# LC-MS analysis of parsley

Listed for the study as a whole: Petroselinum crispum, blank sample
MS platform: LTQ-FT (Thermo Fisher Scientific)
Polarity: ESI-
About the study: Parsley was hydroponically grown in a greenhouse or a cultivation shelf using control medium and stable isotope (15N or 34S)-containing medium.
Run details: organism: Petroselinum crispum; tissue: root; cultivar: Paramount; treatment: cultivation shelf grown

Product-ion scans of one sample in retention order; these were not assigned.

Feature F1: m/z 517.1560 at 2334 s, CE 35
moz 174.9605 | I 5.7
moz 179.1004 | I 7.1
moz 192.8969 | I 5.6
moz 337.1307 | I 15.1
moz 341.2375 | I 29.3
moz 455.1583 | I 14.1
moz 457.1877 | I 5.4
moz 473.2418 | I 100.0
moz 499.2176 | I 77.8

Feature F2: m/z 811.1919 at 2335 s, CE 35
moz 468.0934 | I 6.2
moz 595.7903 | I 6.4
moz 605.1891 | I 75.4
moz 648.3555 | I 6.1
moz 681.1826 | I 13.9
moz 682.0632 | I 4.6
moz 749.3552 | I 8.5
moz 763.3848 | I 5.0
moz 767.0823 | I 100.0
moz 775.0472 | I 6.2
moz 792.4100 | I 17.7
moz 793.3734 | I 21.3

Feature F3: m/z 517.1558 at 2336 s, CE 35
moz 174.9586 | I 4.6
moz 178.8661 | I 6.9
moz 235.0501 | I 6.1
moz 337.1693 | I 11.5
moz 341.2766 | I 35.0
moz 455.3686 | I 14.5
moz 457.3191 | I 4.0
moz 473.2929 | I 100.0
moz 499.3166 | I 83.4

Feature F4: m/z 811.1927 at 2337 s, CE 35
moz 603.1296 | I 4.1
moz 605.2850 | I 86.5
moz 681.1411 | I 8.8
moz 767.0602 | I 100.0
moz 792.4338 | I 4.6
moz 793.4655 | I 8.7

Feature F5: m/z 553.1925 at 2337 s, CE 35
moz 193.1426 | I 13.2
moz 341.2307 | I 19.5
moz 357.3998 | I 10.0
moz 375.2067 | I 24.1
moz 389.1140 | I 100.0
moz 391.2194 | I 47.1
moz 433.3148 | I 5.4
moz 509.2776 | I 17.1
moz 517.2285 | I 4.1

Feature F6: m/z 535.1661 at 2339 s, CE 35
moz 194.0412 | I 27.5
moz 273.0311 | I 25.2
moz 283.1555 | I 56.6
moz 326.9882 | I 43.5
moz 343.1395 | I 40.0
moz 355.1129 | I 44.9
moz 359.3569 | I 25.8
moz 367.2454 | I 36.2
moz 373.2194 | I 59.4
moz 455.2393 | I 46.5
moz 491.3417 | I 100.0
moz 493.3791 | I 84.0
moz 505.2799 | I 80.2
moz 517.2648 | I 71.3

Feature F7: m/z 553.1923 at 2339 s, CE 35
moz 193.0631 | I 18.7
moz 327.0899 | I 5.9
moz 341.1920 | I 31.2
moz 343.2209 | I 5.2
moz 357.2383 | I 6.1
moz 375.0969 | I 25.2
moz 389.1750 | I 100.0
moz 391.2266 | I 35.6
moz 509.3276 | I 10.5

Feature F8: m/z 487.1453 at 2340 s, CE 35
moz 283.1099 | I 5.4
moz 284.0207 | I 6.1
moz 285.1116 | I 7.7
moz 309.1892 | I 8.9
moz 326.1447 | I 4.5
moz 327.1495 | I 100.0
moz 384.1898 | I 8.1

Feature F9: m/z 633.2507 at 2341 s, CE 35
moz 253.1634 | I 7.9
moz 306.2599 | I 5.3
moz 326.9695 | I 5.5
moz 351.1058 | I 6.1
moz 399.2747 | I 27.9
moz 447.2624 | I 8.9
moz 457.3038 | I 15.2
moz 513.2678 | I 34.8
moz 546.2562 | I 8.0
moz 559.2666 | I 6.3
moz 573.3802 | I 17.7
moz 587.1636 | I 100.0
moz 613.2208 | I 6.7
moz 615.3862 | I 44.7

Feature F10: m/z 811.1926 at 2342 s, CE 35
moz 487.1913 | I 4.1
moz 579.2947 | I 4.6
moz 605.3237 | I 46.6
moz 606.3563 | I 42.3
moz 649.1141 | I 4.0
moz 682.1483 | I 15.2
moz 690.5024 | I 5.9
moz 749.4255 | I 11.4
moz 767.1237 | I 87.4
moz 768.1982 | I 100.0
moz 788.1532 | I 12.6
moz 793.3614 | I 4.7
moz 794.3265 | I 10.2

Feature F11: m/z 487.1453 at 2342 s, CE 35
moz 136.9969 | I 4.5
moz 283.2086 | I 4.8
moz 284.1326 | I 4.2
moz 285.0374 | I 8.9
moz 309.1747 | I 7.5
moz 326.0656 | I 8.2
moz 327.2172 | I 100.0
moz 369.2662 | I 4.7
moz 384.1909 | I 9.9
moz 470.1895 | I 5.2

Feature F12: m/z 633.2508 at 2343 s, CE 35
moz 253.1421 | I 5.4
moz 399.2550 | I 17.4
moz 461.3640 | I 8.6
moz 470.1929 | I 7.2
moz 471.2996 | I 4.6
moz 498.3841 | I 7.2
moz 503.2598 | I 5.8
moz 513.3675 | I 19.9
moz 547.2874 | I 12.9
moz 587.2365 | I 100.0
moz 589.1340 | I 9.1
moz 589.7949 | I 5.7
moz 614.7678 | I 14.3
moz 615.4433 | I 15.0

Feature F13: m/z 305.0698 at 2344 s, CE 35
moz 96.9201 | I 48.4
moz 225.1036 | I 100.0

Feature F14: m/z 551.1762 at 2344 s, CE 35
moz 193.0854 | I 33.8
moz 206.9667 | I 9.0
moz 297.2063 | I 36.4
moz 315.2013 | I 45.8
moz 327.2212 | I 25.2
moz 341.3150 | I 9.0
moz 344.9460 | I 12.9
moz 375.2742 | I 8.8
moz 389.1795 | I 100.0
moz 431.1882 | I 9.7
moz 461.1641 | I 8.4
moz 491.2932 | I 9.2
moz 505.2111 | I 13.4
moz 521.0883 | I 8.4

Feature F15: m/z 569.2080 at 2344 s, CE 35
moz 257.0739 | I 5.6
moz 393.3237 | I 5.5
moz 509.4489 | I 14.8
moz 523.2892 | I 6.2
moz 525.2084 | I 100.0
moz 526.4402 | I 6.0
moz 551.3978 | I 17.0

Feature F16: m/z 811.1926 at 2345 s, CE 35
moz 474.4572 | I 5.7
moz 535.2853 | I 7.3
moz 605.3682 | I 50.6
moz 606.4175 | I 69.4
moz 681.2569 | I 7.7
moz 682.3830 | I 11.3
moz 691.2518 | I 5.7
moz 721.5077 | I 7.8
moz 724.1945 | I 6.3
moz 726.1556 | I 9.4
moz 749.2134 | I 8.6
moz 765.2491 | I 8.6
moz 767.1155 | I 85.5
moz 768.2577 | I 100.0

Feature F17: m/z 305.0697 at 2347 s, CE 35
moz 225.0920 | I 100.0
moz 287.1565 | I 6.1

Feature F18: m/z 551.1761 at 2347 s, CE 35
moz 192.9167 | I 13.2
moz 282.1719 | I 5.7
moz 297.2561 | I 11.6
moz 315.2311 | I 55.4
moz 327.2787 | I 25.7
moz 341.1254 | I 7.9
moz 345.2781 | I 9.4
moz 374.9987 | I 7.6
moz 389.1758 | I 100.0
moz 413.1213 | I 8.1
moz 491.0490 | I 14.1
moz 504.9213 | I 8.0
moz 507.3688 | I 8.4
moz 533.0351 | I 12.4

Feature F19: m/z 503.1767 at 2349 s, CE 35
moz 160.9861 | I 28.1
moz 178.9904 | I 79.2
moz 195.0627 | I 20.0
moz 221.1434 | I 100.0
moz 263.0780 | I 51.6
moz 337.1950 | I 41.1
moz 341.0989 | I 13.5
moz 355.2885 | I 22.4
moz 421.2686 | I 12.4
moz 423.3400 | I 34.4
moz 443.1585 | I 14.2
moz 456.4341 | I 16.2
moz 459.3156 | I 79.7
moz 485.1710 | I 47.5

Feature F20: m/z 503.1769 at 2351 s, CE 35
moz 160.9422 | I 57.3
moz 175.0331 | I 25.0
moz 179.0279 | I 67.4
moz 221.0279 | I 100.0
moz 262.7481 | I 71.8
moz 323.0731 | I 24.6
moz 341.1628 | I 29.4
moz 355.1770 | I 31.6
moz 357.3785 | I 20.5
moz 423.3507 | I 40.0
moz 443.1078 | I 29.6
moz 457.0248 | I 56.6
moz 459.2480 | I 51.4
moz 485.2831 | I 23.3

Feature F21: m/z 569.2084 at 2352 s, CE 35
moz 284.7944 | I 4.9
moz 307.1130 | I 7.3
moz 392.9846 | I 5.5
moz 425.3733 | I 5.4
moz 482.3094 | I 4.1
moz 509.2942 | I 19.9
moz 523.1857 | I 6.9
moz 525.2562 | I 100.0
moz 527.4039 | I 10.3
moz 533.2115 | I 7.4
moz 551.3600 | I 31.7

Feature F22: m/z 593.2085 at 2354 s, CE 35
moz 311.1694 | I 56.2
moz 312.2021 | I 5.1
moz 341.3397 | I 9.1
moz 353.1731 | I 4.3
moz 383.2330 | I 5.6
moz 431.1473 | I 41.9
moz 473.3346 | I 48.1
moz 503.2775 | I 8.6
moz 547.2862 | I 5.7
moz 549.3085 | I 100.0
moz 563.3116 | I 6.0
moz 574.9523 | I 5.0

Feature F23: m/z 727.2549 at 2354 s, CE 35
moz 394.8956 | I 9.8
moz 565.1628 | I 100.0
moz 607.3736 | I 10.9
moz 610.2433 | I 8.0
moz 621.5395 | I 8.4
moz 637.5920 | I 14.9
moz 639.4404 | I 11.5
moz 664.3916 | I 10.2
moz 667.3497 | I 31.6
moz 681.2819 | I 20.0
moz 682.4802 | I 11.7
moz 683.4319 | I 42.2
moz 708.8492 | I 19.7
moz 709.5207 | I 33.7

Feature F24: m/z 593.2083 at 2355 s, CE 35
moz 311.0262 | I 28.9
moz 341.2590 | I 9.6
moz 431.2126 | I 35.2
moz 473.2864 | I 22.8
moz 474.2428 | I 4.2
moz 503.2374 | I 7.1
moz 547.3861 | I 4.7
moz 549.3819 | I 100.0
moz 563.4294 | I 4.2
moz 575.3073 | I 4.4

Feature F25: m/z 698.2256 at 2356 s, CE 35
moz 309.1564 | I 40.1
moz 310.2066 | I 39.8
moz 311.1812 | I 30.1
moz 312.1776 | I 13.1
moz 324.2567 | I 27.0
moz 325.1920 | I 28.1
moz 326.1659 | I 29.6
moz 327.1511 | I 85.0
moz 328.2006 | I 85.3
moz 329.1844 | I 73.8
moz 330.2635 | I 11.9
moz 339.1327 | I 95.1
moz 340.1741 | I 90.7
moz 341.1646 | I 100.0

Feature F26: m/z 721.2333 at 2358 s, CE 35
moz 301.1882 | I 6.1
moz 311.1032 | I 100.0
moz 361.1832 | I 8.6
moz 409.1918 | I 34.1
moz 507.3450 | I 9.0
moz 559.2381 | I 8.6

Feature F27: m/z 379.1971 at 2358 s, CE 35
moz 184.9271 | I 28.7
moz 193.0540 | I 13.2
moz 199.1100 | I 9.5
moz 203.0520 | I 14.5
moz 217.1351 | I 88.2
moz 333.1194 | I 7.2
moz 343.2210 | I 8.1
moz 361.3228 | I 100.0

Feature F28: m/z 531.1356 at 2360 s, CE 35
moz 253.1806 | I 56.4
moz 286.8896 | I 19.6
moz 305.0787 | I 16.3
moz 327.0981 | I 23.5
moz 334.3080 | I 28.0
moz 337.3376 | I 30.8
moz 369.1699 | I 25.9
moz 411.4775 | I 16.3
moz 415.3357 | I 26.6
moz 451.2322 | I 64.8
moz 485.0613 | I 56.5
moz 487.0647 | I 100.0
moz 513.1796 | I 43.8
moz 516.4041 | I 25.8

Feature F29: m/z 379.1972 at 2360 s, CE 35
moz 184.9587 | I 27.6
moz 193.0505 | I 13.5
moz 199.2268 | I 8.2
moz 203.1354 | I 13.9
moz 217.2059 | I 100.0
moz 290.9977 | I 4.5
moz 319.2031 | I 6.2
moz 333.1656 | I 7.7
moz 343.3454 | I 5.2
moz 361.2153 | I 84.9

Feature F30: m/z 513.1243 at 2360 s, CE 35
moz 166.9145 | I 28.1
moz 209.1589 | I 75.5
moz 288.2611 | I 46.6
moz 336.2619 | I 51.0
moz 366.1362 | I 94.2
moz 433.3655 | I 49.2
moz 467.4619 | I 37.0
moz 469.2828 | I 28.6
moz 475.3310 | I 25.3
moz 477.2690 | I 36.5
moz 479.2907 | I 81.2
moz 485.4146 | I 32.1
moz 494.3975 | I 71.2
moz 495.2055 | I 100.0

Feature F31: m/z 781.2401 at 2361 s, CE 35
moz 533.1739 | I 34.5
moz 581.3826 | I 5.0
moz 619.4368 | I 5.4
moz 693.3184 | I 5.0
moz 695.3863 | I 20.8
moz 696.7158 | I 15.0
moz 697.3907 | I 16.9
moz 718.9905 | I 6.7
moz 721.4427 | I 4.6
moz 737.2740 | I 100.0
moz 745.4507 | I 4.5
moz 759.5166 | I 5.0
moz 762.5065 | I 6.0
moz 763.3795 | I 7.7

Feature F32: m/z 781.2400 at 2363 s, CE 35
moz 409.3868 | I 6.4
moz 533.3285 | I 100.0
moz 574.5274 | I 7.3
moz 695.3233 | I 21.1
moz 696.3558 | I 7.2
moz 697.3815 | I 43.1
moz 719.4158 | I 13.2
moz 733.8085 | I 9.4
moz 736.5731 | I 15.6
moz 737.4164 | I 83.3
moz 751.3273 | I 5.9
moz 758.4532 | I 8.5
moz 763.3637 | I 12.6
moz 772.0734 | I 6.1

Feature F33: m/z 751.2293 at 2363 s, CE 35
moz 383.2737 | I 38.2
moz 392.1428 | I 5.5
moz 397.1378 | I 6.5
moz 503.2608 | I 33.5
moz 545.3351 | I 22.1
moz 589.4291 | I 19.0
moz 673.3986 | I 6.1
moz 689.2784 | I 12.6
moz 691.6213 | I 7.0
moz 692.4674 | I 7.4
moz 706.5317 | I 11.9
moz 707.3150 | I 100.0
moz 733.4616 | I 6.3
moz 741.9828 | I 7.2

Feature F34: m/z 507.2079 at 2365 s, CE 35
moz 447.3091 | I 5.2
moz 461.2895 | I 100.0
moz 463.1482 | I 7.6
moz 489.2061 | I 9.6

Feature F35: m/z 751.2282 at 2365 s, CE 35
moz 323.0781 | I 8.7
moz 341.1684 | I 7.1
moz 383.1711 | I 32.4
moz 496.7187 | I 7.5
moz 503.3380 | I 21.9
moz 545.3156 | I 29.3
moz 588.1717 | I 8.2
moz 589.3204 | I 8.3
moz 631.5015 | I 6.3
moz 691.3713 | I 6.7
moz 705.7938 | I 6.1
moz 706.7528 | I 46.6
moz 707.3562 | I 100.0
moz 733.1956 | I 6.8

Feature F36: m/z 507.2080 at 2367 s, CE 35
moz 157.0306 | I 7.9
moz 161.0256 | I 8.1
moz 175.0291 | I 8.9
moz 220.9690 | I 6.4
moz 253.0844 | I 8.4
moz 268.9626 | I 6.3
moz 401.1775 | I 5.9
moz 446.2777 | I 9.2
moz 447.3001 | I 25.0
moz 461.2348 | I 100.0
moz 462.2357 | I 7.3
moz 463.2550 | I 58.7
moz 488.4166 | I 20.5
moz 489.3117 | I 49.9

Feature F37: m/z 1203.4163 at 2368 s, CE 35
moz 506.3564 | I 32.6
moz 665.1570 | I 22.9
moz 1042.4507 | I 47.2
moz 1158.6809 | I 100.0
moz 1176.1729 | I 7.7
moz 1185.3311 | I 11.3

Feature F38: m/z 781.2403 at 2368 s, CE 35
moz 413.0474 | I 8.1
moz 533.3904 | I 60.7
moz 534.2159 | I 100.0
moz 576.3367 | I 10.1
moz 583.3309 | I 12.7
moz 649.4692 | I 11.1
moz 661.3744 | I 13.2
moz 695.1913 | I 12.7
moz 721.2764 | I 15.1
moz 737.2908 | I 21.0
moz 738.0639 | I 62.1
moz 746.7205 | I 7.8
moz 763.4323 | I 8.9
moz 764.6056 | I 8.1

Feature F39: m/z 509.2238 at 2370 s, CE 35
moz 463.2321 | I 100.0

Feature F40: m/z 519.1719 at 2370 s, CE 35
moz 167.0017 | I 65.6
moz 339.1244 | I 15.7
moz 357.2658 | I 100.0

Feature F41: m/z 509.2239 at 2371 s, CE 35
moz 463.3042 | I 100.0

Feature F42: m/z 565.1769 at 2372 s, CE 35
moz 323.3531 | I 75.9
moz 343.1232 | I 40.0
moz 359.3591 | I 35.4
moz 401.3600 | I 30.4
moz 403.3425 | I 34.0
moz 433.2354 | I 55.6
moz 461.5063 | I 32.8
moz 478.1702 | I 29.0
moz 485.2817 | I 24.5
moz 521.1942 | I 35.1
moz 522.3058 | I 34.1
moz 523.3502 | I 43.2
moz 536.9736 | I 25.0
moz 547.4377 | I 100.0

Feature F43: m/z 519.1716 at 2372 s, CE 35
moz 151.8918 | I 4.8
moz 167.0452 | I 83.5
moz 339.2424 | I 15.9
moz 357.1782 | I 100.0

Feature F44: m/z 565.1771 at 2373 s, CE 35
moz 325.2396 | I 25.9
moz 338.1530 | I 18.7
moz 384.4074 | I 20.0
moz 389.2245 | I 30.9
moz 403.2624 | I 70.7
moz 432.2628 | I 20.0
moz 433.4208 | I 100.0
moz 479.0867 | I 18.0
moz 485.1788 | I 48.6
moz 503.4600 | I 25.3
moz 517.3032 | I 21.9
moz 521.1838 | I 27.8
moz 522.2986 | I 31.1
moz 547.3660 | I 80.9

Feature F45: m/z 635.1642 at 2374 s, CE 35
moz 413.2561 | I 96.0
moz 431.2614 | I 46.9
moz 473.3564 | I 4.5
moz 512.6159 | I 8.4
moz 513.2233 | I 100.0
moz 589.2701 | I 28.1

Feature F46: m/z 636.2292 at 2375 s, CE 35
moz 344.3294 | I 9.6
moz 413.2634 | I 28.1
moz 414.3083 | I 73.9
moz 431.3538 | I 25.1
moz 432.2834 | I 42.6
moz 474.0419 | I 10.2
moz 503.1567 | I 5.3
moz 511.4578 | I 13.3
moz 513.3448 | I 34.9
moz 514.2701 | I 100.0
moz 583.4827 | I 5.4
moz 590.2921 | I 35.5
moz 592.2827 | I 15.0
moz 618.2199 | I 8.4

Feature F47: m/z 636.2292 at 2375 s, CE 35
moz 254.2337 | I 6.9
moz 272.1407 | I 4.8
moz 405.3543 | I 4.0
moz 413.2206 | I 49.6
moz 414.2203 | I 100.0
moz 431.2565 | I 12.9
moz 432.1579 | I 51.3
moz 498.3123 | I 5.1
moz 513.1700 | I 35.8
moz 514.2277 | I 77.2
moz 550.1995 | I 5.6
moz 590.2524 | I 32.5

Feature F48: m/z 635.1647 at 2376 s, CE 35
moz 413.2726 | I 100.0
moz 431.2629 | I 46.1
moz 513.0944 | I 81.5
moz 589.2548 | I 31.4

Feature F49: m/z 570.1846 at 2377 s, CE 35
moz 257.8996 | I 17.6
moz 260.2281 | I 17.7
moz 291.3615 | I 17.6
moz 334.4069 | I 11.1
moz 409.1541 | I 27.3
moz 445.5076 | I 27.0
moz 453.4995 | I 40.1
moz 509.0962 | I 11.1
moz 526.4993 | I 100.0
moz 527.2614 | I 17.9
moz 528.1725 | I 13.8
moz 551.5677 | I 31.2
moz 552.3917 | I 18.4
moz 556.2221 | I 18.8

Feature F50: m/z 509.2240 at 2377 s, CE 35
moz 174.9728 | I 4.9
moz 333.3323 | I 4.8
moz 463.2634 | I 20.6
moz 464.4207 | I 100.0
moz 466.3201 | I 4.3
moz 491.3444 | I 11.4
moz 492.2778 | I 7.2

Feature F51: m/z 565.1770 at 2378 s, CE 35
moz 216.9977 | I 21.4
moz 281.9138 | I 15.1
moz 296.0507 | I 55.9
moz 403.6791 | I 29.4
moz 419.4962 | I 30.6
moz 433.1297 | I 97.1
moz 447.0782 | I 40.7
moz 462.2011 | I 9.5
moz 468.3509 | I 14.4
moz 520.2130 | I 66.5
moz 522.1860 | I 100.0
moz 523.5949 | I 50.1
moz 547.5967 | I 14.0
moz 548.6639 | I 10.4

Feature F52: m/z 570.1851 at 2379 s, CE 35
moz 354.2424 | I 5.4
moz 525.5790 | I 26.6
moz 526.4274 | I 100.0
moz 552.3361 | I 7.9

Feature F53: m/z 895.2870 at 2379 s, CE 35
moz 501.4072 | I 41.1
moz 509.4944 | I 70.8
moz 555.3895 | I 46.6
moz 563.3648 | I 55.4
moz 615.5086 | I 39.1
moz 699.3467 | I 38.5
moz 732.4442 | I 69.9
moz 771.1803 | I 89.2
moz 805.3231 | I 55.8
moz 842.1724 | I 52.5
moz 851.0982 | I 67.5
moz 874.3724 | I 49.0
moz 876.2226 | I 100.0
moz 877.3954 | I 83.8

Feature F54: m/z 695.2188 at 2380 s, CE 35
moz 279.1808 | I 4.1
moz 294.2200 | I 4.3
moz 297.0928 | I 6.5
moz 309.1276 | I 38.9
moz 312.1666 | I 4.9
moz 324.1552 | I 27.0
moz 327.1790 | I 87.1
moz 337.1862 | I 6.9
moz 339.2365 | I 100.0
moz 357.1969 | I 4.2
moz 651.4991 | I 6.6

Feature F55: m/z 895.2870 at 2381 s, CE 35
moz 273.1884 | I 18.4
moz 347.2196 | I 47.0
moz 509.0792 | I 100.0
moz 563.2516 | I 21.4
moz 573.3325 | I 18.4
moz 687.3836 | I 45.7
moz 697.3385 | I 18.1
moz 719.3022 | I 40.2
moz 732.6560 | I 66.6
moz 763.5672 | I 18.9
moz 774.6349 | I 54.2
moz 805.5676 | I 27.5
moz 851.6572 | I 27.5
moz 876.8288 | I 60.3

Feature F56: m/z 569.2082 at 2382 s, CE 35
moz 525.2665 | I 100.0

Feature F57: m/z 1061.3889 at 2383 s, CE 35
moz 552.2584 | I 23.9
moz 737.2869 | I 17.8
moz 813.5327 | I 39.6
moz 881.4850 | I 15.7
moz 899.3302 | I 43.1
moz 954.2502 | I 20.5
moz 1017.2704 | I 100.0
moz 1043.4336 | I 46.7

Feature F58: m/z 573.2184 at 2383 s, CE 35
moz 229.1784 | I 9.2
moz 235.1083 | I 100.0
moz 277.1350 | I 17.3
moz 337.1546 | I 38.0
moz 347.3867 | I 15.0
moz 411.2776 | I 24.5
moz 413.1816 | I 36.4
moz 431.1456 | I 55.9
moz 433.2712 | I 26.0
moz 445.4086 | I 9.5
moz 511.3022 | I 9.3
moz 527.2831 | I 31.0
moz 529.2780 | I 12.2
moz 555.1694 | I 38.3

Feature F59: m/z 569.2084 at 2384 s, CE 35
moz 525.3168 | I 100.0

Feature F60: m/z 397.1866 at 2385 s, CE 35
moz 335.2227 | I 100.0
moz 353.3824 | I 4.6
moz 361.2961 | I 5.9
moz 379.2905 | I 92.8
